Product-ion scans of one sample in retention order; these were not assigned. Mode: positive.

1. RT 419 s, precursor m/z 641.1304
303.0493 999
177.0541 167
304.0532 136
317.0664 50
178.0576 32

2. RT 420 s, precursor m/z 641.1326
303.0495 999
177.0544 269
304.0522 205
178.0594 46
317.0744 37
305.0486 36
321.0858 36
339.1071 33

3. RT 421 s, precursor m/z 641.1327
303.0496 999
177.0552 287
304.0536 184
317.0643 67
305.0468 35
163.0389 33
641.1412 32
178.0575 31

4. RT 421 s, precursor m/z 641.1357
303.0499 999
177.0547 248
304.0542 154
317.0650 53
339.1046 31

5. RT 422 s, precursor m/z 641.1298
303.0482 999
177.0536 243
304.0541 162
317.0599 45
339.1195 40

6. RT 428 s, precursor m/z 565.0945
317.0655 999
85.0270 158
127.0367 148
163.0380 140
318.0639 120
231.0477 65
159.0308 58
109.0415 53
195.0165 45
145.0450 44
125.0553 43
412.0715 43
301.1055 43
319.1154 41
97.0247 38
86.0341 34
105.0187 34
145.0796 34

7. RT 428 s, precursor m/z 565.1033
317.0652 999
127.0397 197
318.0721 170
85.0270 122
109.0279 120
105.0166 102
159.0269 82
145.0505 80
163.0385 78
479.6633 57
411.0934 53
325.0866 45
147.0278 40
81.0659 38
97.0299 38

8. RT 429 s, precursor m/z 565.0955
317.0636 999
127.0381 227
159.0297 147
145.0459 124
318.0656 123
109.0261 110
69.0332 106
85.0303 73
87.0058 67
411.0977 66
231.0516 64
128.0398 57
105.0218 56
147.0400 53
167.1214 53
235.1674 49
319.0652 49

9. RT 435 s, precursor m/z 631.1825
303.0488 999
304.0508 151
631.1830 112
613.1788 80
149.0966 62
311.1638 41
614.1844 40

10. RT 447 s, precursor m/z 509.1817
163.0403 999
164.0411 177
325.0907 154
181.0495 97
185.1140 93
149.0950 78
186.1273 77
109.0951 64
145.0351 54
331.0753 51
177.0576 45
81.0665 43
326.0948 42
95.0802 41
307.0760 41

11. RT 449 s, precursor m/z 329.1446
149.0960 999
121.0996 269
81.0695 160
150.1007 159
81.0325 118
97.0286 117
93.0714 113
85.0287 108
168.1456 105
127.0376 96
293.1285 93
109.0256 85
69.0355 84
167.1049 84
111.0528 82
237.0767 75
93.0332 74
79.0563 50
183.1720 49
149.1675 48
251.1608 45
59.0536 40

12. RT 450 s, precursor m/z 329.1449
149.0960 999
93.0698 414
121.1023 360
81.0692 315
97.0275 204
150.1007 197
167.1075 178
69.0330 130
111.0455 117
93.0312 110
127.0392 106
81.0341 103
85.0268 85
105.0689 80
79.0512 79
293.1443 73
145.0441 72
99.0391 67
91.0654 65
125.0575 57
95.0824 56
137.0946 54

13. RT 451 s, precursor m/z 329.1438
149.0954 999
121.1014 263
150.0981 181
97.0269 152
81.0325 150
81.0712 149
93.0711 130
109.0282 126
93.0324 106
167.1049 97
85.0289 93
111.0485 84
69.0356 57
107.0470 56
79.0557 55
121.0649 51
122.1029 50
127.0404 46
65.0366 44
82.0738 35
67.0691 35
83.0456 34

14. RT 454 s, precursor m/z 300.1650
183.0647 999
123.0445 392
165.0540 215
184.0711 133
83.0505 99
123.1155 86
105.0342 76
95.0536 73
137.0633 64
69.0661 54
93.0678 52
121.0612 49
109.0654 47
166.0530 46
124.0459 43
122.0709 41
215.1372 40
79.0529 38
229.1350 38
95.0870 37
185.0934 35
243.0440 35

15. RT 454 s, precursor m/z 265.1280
123.1161 999
69.0688 470
81.0672 363
201.1284 210
183.0644 173
123.0444 156
95.0866 147
105.0696 146
67.0506 137
135.0842 135
109.0982 133
173.1373 132
95.0509 130
133.0703 127
107.0869 124
83.0501 121
93.0676 119
163.0995 114
179.0670 111
173.0626 105
219.1377 103
183.1153 102

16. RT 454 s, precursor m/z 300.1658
183.0645 999
123.0435 642
95.0497 125
83.0493 124
165.0565 124
123.1173 124
184.0657 93
105.0315 64
137.0583 55
67.0530 48
81.0713 40
69.0676 33
109.0686 31
121.1047 31
125.0255 30

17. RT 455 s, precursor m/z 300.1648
183.0640 999
123.0450 485
165.0541 156
95.0476 136
123.1136 130
184.0722 74
83.0528 54
124.0475 48
105.0359 48
137.0559 43
141.0468 38
67.0537 37
147.0758 37
107.0875 34
125.0250 32
173.1326 31
159.0730 30
185.0660 30

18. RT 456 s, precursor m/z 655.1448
317.0636 999
318.0663 281
177.0560 273
149.1002 49
163.0399 49
348.2011 49
319.1160 47
319.2171 47
655.1450 44
339.1409 35

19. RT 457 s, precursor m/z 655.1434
317.0653 999
177.0590 265
318.0742 130
339.1400 75
319.0607 40
639.5778 39
149.1020 38
169.1266 34
601.2991 32
167.0987 31
309.0761 31

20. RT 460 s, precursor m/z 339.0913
177.0540 999
145.0282 258
178.0590 131
85.0241 65
117.0336 65
149.0553 59
81.0348 59
97.0299 59
146.0288 32

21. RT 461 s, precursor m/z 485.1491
177.0543 999
129.0554 352
85.0285 350
71.0486 288
339.1046 214
178.0551 169
195.0600 94
145.0438 82
137.0519 67
287.0896 65
131.0594 58
179.0690 57
87.0506 55
127.0345 55
425.7097 53

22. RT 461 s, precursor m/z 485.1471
177.0546 999
85.0261 334
71.0485 326
129.0543 264
75.0412 148
195.0604 111
339.1016 111
147.0685 86
178.0543 73
179.0829 68
321.0940 65
340.1393 60
137.0556 47
177.1194 47
287.0828 44

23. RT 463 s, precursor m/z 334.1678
99.0441 999
171.0646 663
199.0608 594
153.0531 567
113.0243 225
217.0737 198
111.0444 101
101.0236 86
189.1357 85
181.0655 78
172.0673 73
159.0688 64
165.1368 62
85.0614 59
100.0463 57
125.0701 50
141.0537 45
145.1096 45
191.1450 44
147.1124 43
157.1043 43
105.0674 43

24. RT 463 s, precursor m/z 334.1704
99.0436 999
171.0639 406
153.0543 405
199.0632 172
113.0220 143
217.0709 102
71.0474 53
217.1173 44
113.0646 43
121.0994 41
111.0395 41
125.0553 39
151.0726 38
161.0178 35
157.0415 34
172.0715 34
95.0443 33
154.0556 33
179.1641 32
181.0780 32
114.0630 31
117.0559 31

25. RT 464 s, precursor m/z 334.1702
99.0436 999
153.0534 415
171.0674 398
199.0576 383
113.0230 201
217.0692 142
111.0406 107
113.0553 75
85.0632 61
125.0607 59
181.0477 57
71.0474 55
172.0671 55
165.1298 48
100.0497 44
69.0686 41
101.0255 39
179.0650 39
107.0455 39
93.0726 38
129.0583 38
135.0475 35

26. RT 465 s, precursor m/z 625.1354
317.0649 999
318.0708 247
147.0408 109
163.0334 56
309.0935 51
82.0807 44
177.0858 42

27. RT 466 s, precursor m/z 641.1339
177.0546 999
339.1081 196
178.0544 149
303.0527 117
321.1011 84
163.0367 79
145.0327 74
340.1015 50
150.1098 49
322.0913 48
297.1654 45
63.0238 45
334.0939 45
323.1771 43
582.4406 42
333.0557 39
304.0977 36

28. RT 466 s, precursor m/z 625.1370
317.0653 999
318.0695 268
147.0414 213
319.0668 68
164.0414 61
163.0472 55
148.0467 47
311.1545 43
119.0491 39
528.2203 39

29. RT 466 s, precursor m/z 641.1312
177.0540 999
303.0460 118
178.0584 104
321.0980 102
339.1030 73
304.0528 63
145.0511 52
322.0889 42
333.0513 40
270.1816 37

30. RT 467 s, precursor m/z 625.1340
317.0642 999
147.0452 176
318.0651 165
163.0965 37
319.0724 35

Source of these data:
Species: Eremophila veronica
MS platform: micrOTOF-Q II
Study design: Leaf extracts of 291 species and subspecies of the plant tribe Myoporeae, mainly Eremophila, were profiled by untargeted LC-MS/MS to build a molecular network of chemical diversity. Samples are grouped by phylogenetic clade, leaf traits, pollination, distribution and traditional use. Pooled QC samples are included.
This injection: setting: eremean; material: leaf extract; phylogenetic clade: h3
Dataset: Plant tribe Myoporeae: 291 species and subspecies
